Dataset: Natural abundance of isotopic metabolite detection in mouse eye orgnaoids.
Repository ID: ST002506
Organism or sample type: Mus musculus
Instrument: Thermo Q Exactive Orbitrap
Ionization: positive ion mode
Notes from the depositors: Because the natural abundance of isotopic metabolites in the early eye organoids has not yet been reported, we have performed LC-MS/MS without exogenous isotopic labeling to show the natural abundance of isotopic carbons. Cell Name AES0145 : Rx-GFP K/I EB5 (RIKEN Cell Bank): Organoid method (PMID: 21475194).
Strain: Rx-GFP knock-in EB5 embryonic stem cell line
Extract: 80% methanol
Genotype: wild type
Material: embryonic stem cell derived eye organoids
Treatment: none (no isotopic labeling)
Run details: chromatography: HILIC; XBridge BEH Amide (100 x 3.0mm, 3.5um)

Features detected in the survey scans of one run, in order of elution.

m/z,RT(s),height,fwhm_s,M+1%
467.9963,589,1.4e5,21,-
512.9908,589,1.3e5,11,-
162.9976,590,5.8e5,11,-
184.9795,590,5.3e5,11,-
105.0384,590,3.6e5,15,-
187.0067,590,3.6e5,16,-
110.0270,590,3.0e5,21,-
348.9851,590,2.7e5,16,-
303.9904,590,2.6e5,19,-
299.0274,590,2.5e5,35,-
750.0304,590,2.4e5,24,-
430.9880,590,2.3e5,14,-
808.5659,590,1.3e5,21,-
195.0172,590,1.3e5,26,-
727.0646,590,1.2e5,13,-
623.0408,590,1.1e5,8,-
350.0165,590,1.0e5,14,-
144.1487,590,8.0e4,24,-
177.1236,590,7.8e4,19,-
275.0585,592,8.1e5,14,-
657.0491,592,7.7e5,24,-
164.0215,592,5.9e5,11,-
439.0643,592,5.7e5,14,-
377.0334,592,3.7e5,14,-
295.0304,592,3.7e5,13,-
603.0704,592,2.8e5,14,-
459.0364,592,2.7e5,13,-
604.0537,592,2.3e5,24,-
416.0985,592,2.1e5,15,-
861.0498,592,2.0e5,14,71
182.0014,592,2.0e5,18,-
768.0630,592,1.7e5,15,-
541.0397,592,1.5e5,13,-
164.0410,592,1.5e5,14,-
685.5630,592,1.5e5,13,124
779.5493,592,1.4e5,13,-
326.0192,592,1.2e5,10,-
63.7811,592,8.0e4,13,-
357.0613,594,9.9e5,18,9
104.9884,594,9.3e5,27,-
